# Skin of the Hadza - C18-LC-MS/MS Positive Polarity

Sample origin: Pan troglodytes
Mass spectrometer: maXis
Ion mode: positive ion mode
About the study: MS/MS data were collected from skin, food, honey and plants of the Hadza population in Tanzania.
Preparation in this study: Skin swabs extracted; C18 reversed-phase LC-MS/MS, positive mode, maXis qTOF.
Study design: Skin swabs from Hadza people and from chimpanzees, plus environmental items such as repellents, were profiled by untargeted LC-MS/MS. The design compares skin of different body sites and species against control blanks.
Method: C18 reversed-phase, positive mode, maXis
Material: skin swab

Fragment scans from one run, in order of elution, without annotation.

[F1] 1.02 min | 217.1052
105.0448 (19), 154.9913 (12), 166.0581 (20), 174.9884 (30), 176.9344 (15), 179.9678 (25), 183.1073 (22), 188.9180 (11), 191.0308 (13), 194.9417 (26), 195.9507 (10), 196.0007 (17), 199.9563 (15), 201.0937 (12), 201.1191 (14), 211.9587 (19), 212.9759 (11), 217.1066 (100)

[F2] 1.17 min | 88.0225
77.9943 (100), 79.0160 (96)

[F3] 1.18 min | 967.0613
328.9707 (25), 413.9475 (36), 427.7903 (24), 430.7314 (44), 467.5323 (26), 566.0108 (21), 582.6198 (36), 648.7251 (43), 654.3378 (34), 658.8464 (23), 677.9705 (25), 738.9632 (36), 789.2369 (29), 824.8687 (21), 833.1289 (26), 858.5760 (32), 859.7765 (24), 869.1527 (25), 922.0034 (100), 922.5723 (44), 922.9993 (36), 924.5062 (21)

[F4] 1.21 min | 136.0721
113.5269 (50), 113.9616 (53), 118.9649 (51), 125.5081 (64), 136.0721 (100)

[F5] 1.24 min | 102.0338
79.0172 (40), 84.9602 (10), 88.0234 (100), 90.0061 (14), 90.0382 (10), 97.0282 (55), 100.0300 (14)

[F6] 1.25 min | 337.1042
143.9931 (21), 149.1318 (28), 151.0975 (19), 171.1459 (21), 172.1383 (34), 219.9487 (11), 235.2466 (18), 247.0863 (24), 256.8598 (33), 256.9427 (17), 275.1290 (17), 277.0583 (22), 279.1238 (18), 290.6875 (14), 291.0503 (34), 292.8916 (25), 293.2626 (23), 294.9401 (18), 295.9003 (15), 315.8567 (25), 319.2827 (23), 337.1017 (100)

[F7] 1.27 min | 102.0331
79.0171 (97), 80.0197 (19), 84.9615 (16), 88.0233 (84), 89.0280 (26), 97.0288 (100), 100.0324 (20), 102.0344 (16)

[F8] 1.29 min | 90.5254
79.0175 (25), 87.5000 (19), 88.0245 (100), 90.5256 (21)

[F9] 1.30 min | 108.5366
87.0042 (32), 89.3171 (57), 89.5051 (41), 92.0471 (43), 98.4435 (18), 98.5108 (100), 100.2946 (32)

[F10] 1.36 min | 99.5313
87.0006 (65), 88.0236 (66), 97.0272 (100)

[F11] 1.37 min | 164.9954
79.0641 (67), 106.0251 (50), 106.9443 (56), 115.9851 (80), 118.9420 (72), 124.0855 (100), 124.9546 (46), 125.0702 (41), 136.9483 (71), 139.1699 (6), 141.9842 (42), 146.9356 (73), 162.0068 (41), 164.9965 (38)

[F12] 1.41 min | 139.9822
80.9455 (12), 82.0255 (20), 85.0440 (7), 95.9757 (12), 97.9923 (13), 98.9539 (25), 113.9704 (7), 115.9698 (20), 116.9666 (49), 121.9731 (30), 134.9776 (10), 139.9820 (100)

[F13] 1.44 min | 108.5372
87.0040 (67), 88.0199 (49), 96.0148 (100), 96.0888 (7), 97.9964 (41)

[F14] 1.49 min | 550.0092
115.9637 (41), 137.1298 (32), 229.9256 (33), 247.9249 (30), 254.9709 (39), 296.1983 (43), 336.3479 (38), 338.0236 (51), 361.8565 (27), 365.1277 (33), 377.2507 (37), 393.8528 (37), 412.9631 (57), 426.8224 (30), 510.1190 (41), 518.9990 (43), 526.2621 (26), 526.9886 (100), 528.0104 (25), 528.9885 (29), 529.5145 (52), 537.0072 (27)

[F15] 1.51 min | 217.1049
113.9686 (19), 118.9395 (16), 125.9859 (20), 135.9267 (21), 147.9836 (22), 153.9241 (11), 158.9195 (25), 162.0071 (14), 175.9868 (29), 176.9308 (36), 176.9561 (18), 177.1704 (4), 186.9287 (18), 193.0423 (23), 194.9437 (21), 195.9175 (29), 204.0538 (36), 207.0611 (32), 212.9501 (18), 217.1043 (100)

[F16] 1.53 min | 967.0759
209.0966 (41), 321.9243 (32), 409.9542 (35), 442.0003 (41), 466.2797 (31), 511.7768 (32), 561.2928 (48), 598.9991 (35), 600.8204 (37), 616.6050 (30), 642.2772 (34), 705.7211 (38), 709.1160 (49), 742.9437 (32), 768.9738 (29), 771.5286 (38), 789.9880 (31), 790.9813 (37), 838.9037 (39), 849.7356 (37), 905.8886 (39), 922.0015 (100)

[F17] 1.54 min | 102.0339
79.0181 (25), 84.9541 (11), 87.9375 (10), 88.0234 (100), 89.0203 (7), 91.0312 (4), 92.9821 (13), 97.0278 (66), 100.0318 (13), 100.0795 (5)

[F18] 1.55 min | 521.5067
95.0118 (37), 229.9309 (63), 261.0698 (47), 312.0340 (32), 352.8206 (36), 366.9448 (37), 370.9164 (41), 384.8524 (39), 391.0159 (33), 401.3243 (74), 401.7785 (28), 412.4247 (20), 421.3634 (59), 452.8154 (54), 470.7500 (22), 486.3547 (24), 489.4771 (43), 493.2893 (52), 498.4870 (100), 507.4866 (71), 508.5022 (24), 510.7374 (52)

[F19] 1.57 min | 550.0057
115.9566 (50), 133.9721 (46), 247.0016 (35), 247.9398 (30), 250.9134 (45), 284.9396 (42), 319.9398 (36), 350.8554 (54), 369.0425 (44), 389.1508 (31), 437.8627 (49), 438.8159 (32), 453.9457 (29), 464.1262 (33), 465.0218 (34), 468.8927 (34), 526.9952 (38), 527.4791 (37), 527.5247 (44), 531.4958 (100), 537.9875 (30), 540.5089 (46)

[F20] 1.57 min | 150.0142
88.0177 (69), 110.0106 (67), 112.9959 (67), 118.0408 (56), 128.0197 (51), 132.0013 (53), 134.9404 (27), 150.0130 (100)

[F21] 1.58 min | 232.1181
95.0835 (50), 103.0569 (20), 130.0841 (41), 136.9502 (40), 139.9775 (36), 144.0053 (76), 154.0491 (30), 154.9907 (59), 169.0453 (59), 172.0942 (100), 172.9868 (61), 173.0977 (35), 173.1385 (78), 185.9993 (8), 187.0256 (39), 193.2071 (5), 195.9666 (25), 205.0367 (50), 208.9554 (70), 209.9913 (55)

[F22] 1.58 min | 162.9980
97.9902 (28), 101.9840 (18), 105.0383 (37), 111.9900 (37), 121.9719 (72), 122.9708 (20), 125.9853 (24), 139.9808 (100), 140.0292 (21), 140.9778 (22), 144.0024 (22), 144.9943 (27)

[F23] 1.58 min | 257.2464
89.0623 (38), 101.0605 (33), 111.0788 (25), 121.0755 (27), 126.0255 (27), 128.0017 (17), 164.8963 (20), 182.0428 (28), 193.0110 (18), 193.9457 (14), 198.1239 (18), 205.9950 (36), 210.0000 (31), 217.9185 (34), 219.1942 (24), 227.0759 (21), 239.1490 (53), 239.2271 (15), 240.1443 (18), 241.9470 (35), 250.9417 (28), 257.2480 (100)

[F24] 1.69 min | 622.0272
172.9972 (18), 226.9830 (24), 239.9256 (14), 242.9314 (16), 245.9372 (15), 246.9137 (12), 271.9259 (16), 275.0263 (12), 287.9474 (14), 290.9209 (14), 302.9800 (12), 314.9451 (13), 329.9493 (14), 331.9496 (12), 393.9818 (19), 459.1623 (19), 494.8228 (17), 557.9993 (12), 558.8873 (14), 561.0186 (18), 566.1585 (14), 622.0252 (100)

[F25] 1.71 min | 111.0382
83.0009 (56), 83.0897 (44), 87.0022 (47), 88.0251 (100), 92.9591 (32), 97.0262 (49), 99.0103 (47), 99.9423 (11), 100.0258 (44)

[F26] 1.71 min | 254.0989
122.0795 (40), 124.9986 (29), 130.0092 (35), 172.0952 (100), 173.0992 (48), 194.7661 (4), 202.9920 (56), 212.8967 (33), 213.0331 (38), 219.2000 (44), 239.1563 (43), 242.0088 (32), 248.9081 (41), 254.0971 (90)

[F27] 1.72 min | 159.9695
96.9675 (42), 97.9685 (59), 98.1339 (20), 98.9707 (28), 100.9346 (62), 115.9847 (60), 123.0414 (37), 141.9598 (100), 142.9546 (46), 143.0806 (29), 159.9669 (75)

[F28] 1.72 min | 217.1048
113.9616 (17), 131.9749 (25), 135.9306 (8), 148.0022 (2), 158.0751 (12), 172.0753 (21), 176.0149 (29), 176.9361 (29), 186.0100 (19), 192.0509 (27), 192.9501 (13), 193.0026 (18), 193.0938 (2), 194.0812 (24), 194.9484 (29), 195.9420 (22), 198.9727 (15), 203.9477 (22), 212.9547 (21), 217.1053 (100)

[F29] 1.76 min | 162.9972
105.0363 (20), 113.9575 (14), 116.9654 (16), 117.9825 (24), 121.9697 (24), 125.9853 (16), 139.0030 (21), 139.9813 (100), 140.9832 (20), 141.9840 (27), 142.0907 (15), 143.9858 (20), 152.0250 (19), 160.9932 (25), 162.9979 (60)

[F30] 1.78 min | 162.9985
80.9452 (8), 99.0479 (21), 117.9780 (21), 121.9674 (14), 127.9836 (17), 138.9863 (21), 139.9825 (100), 140.9800 (32), 143.9952 (8), 144.0310 (5), 148.0142 (8), 150.9750 (25), 151.9954 (17), 159.9906 (19), 162.9974 (42)

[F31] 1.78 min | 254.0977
87.0411 (54), 123.1163 (60), 147.0410 (37), 150.0140 (5), 159.0088 (48), 170.0211 (34), 172.0973 (100), 183.1306 (51), 185.9855 (29), 187.1043 (42), 193.9954 (33), 194.0711 (56), 200.9772 (5), 201.0139 (51), 201.1154 (58), 202.9862 (12), 212.0070 (45), 212.2096 (76), 212.9024 (33), 214.9933 (41), 227.1266 (45), 231.9430 (35)

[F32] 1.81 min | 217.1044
93.8699 (2), 123.0458 (20), 135.1137 (19), 148.9932 (11), 155.1096 (16), 157.0295 (26), 158.9262 (12), 159.9756 (14), 170.9922 (10), 194.9382 (25), 195.9583 (25), 198.9700 (19), 212.9548 (16), 212.9838 (10), 213.9572 (16), 217.1025 (100)

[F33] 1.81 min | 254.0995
87.0419 (22), 91.0578 (15), 99.0776 (21), 135.9701 (11), 152.9284 (17), 153.1350 (12), 158.9864 (18), 167.0094 (12), 172.0980 (100), 172.8378 (8), 172.9267 (25), 173.1019 (19), 192.9309 (15), 194.0786 (17), 194.9993 (12), 201.9538 (9), 201.9990 (6), 216.9657 (15), 230.0184 (18), 231.9916 (12), 235.1029 (15)

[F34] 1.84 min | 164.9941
89.0618 (71), 106.9463 (40), 124.0849 (43), 124.1114 (49), 125.0701 (44), 125.9842 (58), 129.9733 (55), 139.9896 (63), 140.0296 (24), 141.9749 (40), 141.9962 (34), 143.9957 (33), 146.9379 (79), 147.9640 (39), 147.9833 (33), 149.0737 (10), 149.9781 (100), 158.9943 (61)

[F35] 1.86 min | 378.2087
160.0363 (31), 172.1253 (35), 195.1218 (35), 196.0477 (41), 197.1182 (49), 204.0788 (38), 232.0708 (37), 248.0969 (35), 250.0870 (32), 250.9234 (36), 266.3199 (100), 276.1260 (42), 293.0619 (29), 297.8806 (41), 315.8957 (38), 321.9457 (31), 338.1769 (34), 344.3988 (39), 353.1999 (41), 353.9165 (39), 354.2008 (37), 355.1962 (52)

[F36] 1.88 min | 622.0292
226.9770 (12), 247.9347 (11), 248.9176 (16), 248.9866 (10), 270.9498 (12), 272.8841 (11), 297.8456 (12), 299.0718 (15), 334.9592 (13), 351.9474 (11), 351.9735 (15), 425.8073 (13), 440.7464 (13), 458.8643 (15), 468.5139 (14), 477.9771 (13), 536.1583 (11), 540.0046 (17), 547.2127 (13), 559.0096 (14), 561.0281 (15), 622.0273 (100)

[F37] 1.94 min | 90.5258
79.0182 (28), 88.0223 (100), 88.5221 (26)

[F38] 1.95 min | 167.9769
84.9593 (46), 87.0412 (28), 108.9394 (34), 116.9633 (31), 121.9743 (59), 125.9865 (100), 126.9483 (35), 130.9678 (40), 139.0524 (41), 139.9843 (60), 143.9966 (34), 144.9608 (28), 144.9899 (28), 146.0329 (27), 146.9570 (31), 149.0443 (35), 149.9437 (38), 149.9667 (81), 151.0950 (33), 152.9950 (46), 164.0118 (40), 167.9768 (95)

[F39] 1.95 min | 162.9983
116.9655 (20), 121.9699 (20), 123.0217 (24), 123.0459 (20), 127.0006 (16), 138.9891 (19), 139.9798 (100), 141.9747 (9), 142.1074 (14), 143.9978 (23), 144.9921 (6), 151.9737 (19), 151.9933 (16), 163.0020 (29)

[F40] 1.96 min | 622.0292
225.9331 (15), 232.9255 (12), 247.9402 (15), 254.9261 (13), 290.9281 (27), 290.9552 (18), 291.9285 (16), 309.9518 (12), 329.9533 (16), 354.7882 (19), 354.9567 (12), 385.7661 (15), 393.9982 (16), 400.2780 (15), 468.7785 (17), 476.0076 (18), 477.9864 (17), 531.8632 (18), 532.3768 (25), 535.4410 (22), 540.0073 (23), 622.0357 (100)

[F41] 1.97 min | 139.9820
80.9419 (9), 82.0265 (21), 95.0818 (7), 97.0636 (3), 97.9648 (7), 98.9535 (8), 102.9845 (4), 106.0127 (10), 108.9457 (8), 113.9619 (7), 115.9679 (10), 116.9650 (39), 118.9738 (9), 120.9751 (7), 121.9725 (20), 126.9644 (12), 128.9846 (13), 130.9770 (7), 131.9732 (9), 133.8436 (14), 139.9808 (100)

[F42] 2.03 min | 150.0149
87.9639 (36), 104.0081 (34), 118.0087 (46), 123.8724 (3), 128.0199 (27), 131.9985 (31), 139.9826 (29), 147.0585 (50), 150.0136 (100)

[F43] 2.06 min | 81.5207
79.0166 (100), 79.1669 (18), 79.2094 (37)

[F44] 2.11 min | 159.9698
82.9743 (13), 84.9601 (26), 97.9690 (38), 113.0579 (31), 118.9419 (33), 123.0863 (40), 131.9708 (24), 137.9892 (44), 141.9850 (33), 146.0818 (33), 151.9622 (18), 159.9693 (100)

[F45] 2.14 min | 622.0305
204.9779 (20), 227.9256 (16), 229.9204 (15), 247.9223 (16), 267.9356 (18), 289.9432 (16), 290.9292 (32), 329.9618 (25), 332.7993 (27), 335.2811 (19), 413.9827 (18), 425.9365 (16), 427.9248 (16), 455.9878 (15), 475.9940 (19), 518.0674 (20), 532.8835 (16), 540.0133 (22), 554.1296 (21), 556.5332 (18), 590.9556 (17), 622.0311 (100)

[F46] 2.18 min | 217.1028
103.0330 (21), 128.9846 (22), 138.0649 (19), 148.9814 (30), 149.0129 (39), 158.0780 (22), 158.9165 (16), 158.9817 (23), 162.0092 (30), 173.0014 (31), 175.9837 (17), 176.9821 (23), 177.0138 (22), 193.9627 (19), 194.9424 (34), 197.9789 (19), 199.1668 (19), 200.0066 (32), 211.2036 (12), 212.1003 (28), 212.9698 (19), 217.1039 (100)

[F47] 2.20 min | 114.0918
92.0852 (3), 114.0915 (100)

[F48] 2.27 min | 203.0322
101.9241 (38), 102.0104 (41), 121.9723 (37), 130.0867 (100), 133.9749 (55), 139.9803 (34), 141.0880 (23), 143.9719 (35), 143.9955 (42), 158.9568 (38), 158.9843 (35), 161.0106 (44), 162.0088 (86), 163.0029 (43), 177.9764 (31), 185.0250 (42), 186.0730 (37), 189.1339 (46), 197.0123 (45), 198.9145 (5)

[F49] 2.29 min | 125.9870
84.9595 (100), 93.0322 (33), 94.0128 (46), 102.0244 (29), 110.9702 (17)

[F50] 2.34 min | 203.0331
82.9468 (73), 95.0838 (46), 101.9501 (100), 111.9819 (65), 128.9824 (39), 130.0867 (41), 131.9710 (52), 133.9748 (43), 137.9785 (54), 142.9906 (42), 143.9948 (62), 144.0625 (62), 144.1006 (60), 159.0570 (56), 162.0030 (88), 162.9571 (40), 179.0140 (48), 181.9976 (43), 184.9789 (49), 186.1109 (48), 190.0042 (36), 197.0122 (47)

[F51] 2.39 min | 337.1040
151.1014 (32), 159.1171 (42), 171.1460 (62), 179.0990 (34), 184.0201 (36), 198.8975 (35), 217.9513 (44), 219.0652 (30), 229.9164 (33), 238.8926 (37), 244.8819 (52), 272.1593 (32), 278.9314 (36), 279.1904 (47), 291.0098 (50), 295.1998 (35), 297.8291 (38), 298.2032 (34), 307.0049 (49), 319.2794 (32), 335.1928 (38), 337.1068 (100)

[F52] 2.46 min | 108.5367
87.0062 (100), 88.9719 (55), 97.0292 (48), 98.0181 (76), 106.0968 (17)

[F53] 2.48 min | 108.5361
86.0077 (82), 87.0026 (76), 95.0103 (100), 99.0147 (73), 106.0355 (82)

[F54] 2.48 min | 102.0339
78.9776 (6), 79.0176 (100), 80.0377 (8), 84.9589 (15), 88.0234 (100), 91.0278 (16), 96.8837 (7), 96.9718 (14), 97.0264 (41)

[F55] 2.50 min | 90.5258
74.9747 (39), 79.0176 (50), 87.0027 (45), 88.0266 (100), 89.0246 (40)

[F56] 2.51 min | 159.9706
89.0452 (31), 101.0051 (67), 113.9660 (62), 119.9761 (69), 136.0335 (68), 137.9930 (61), 138.0584 (64), 139.0390 (64), 141.0981 (69), 141.9801 (33), 159.9725 (100)

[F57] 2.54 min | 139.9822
80.9440 (10), 81.0138 (16), 82.0285 (19), 89.1128 (2), 106.0357 (16), 108.9607 (16), 116.9645 (39), 120.9756 (18), 136.0730 (19), 137.9930 (21), 139.9832 (100)

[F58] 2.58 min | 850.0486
237.9414 (10), 299.9209 (11), 348.9713 (12), 369.9498 (9), 370.9830 (9), 421.6551 (9), 475.9427 (10), 523.9529 (9), 543.9543 (12), 573.4459 (18), 606.2433 (11), 625.9775 (9), 654.3521 (14), 675.9789 (10), 699.5305 (10), 716.6449 (15), 765.3026 (12), 802.9179 (12), 808.0076 (100), 808.1186 (10), 809.0036 (26), 850.0418 (21)

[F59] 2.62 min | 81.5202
79.0130 (100)

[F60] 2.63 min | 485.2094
185.0470 (21), 234.7933 (18), 254.0296 (31), 254.0981 (100), 255.0859 (25), 255.1113 (29), 297.2436 (24), 342.8999 (24), 355.8240 (21), 356.9726 (31), 363.3377 (19), 380.9601 (23), 383.0468 (20), 401.0239 (31), 409.9959 (21), 414.9138 (24), 415.9553 (28), 418.3552 (22), 438.9891 (35), 443.1981 (30), 459.8170 (19), 466.8998 (25)
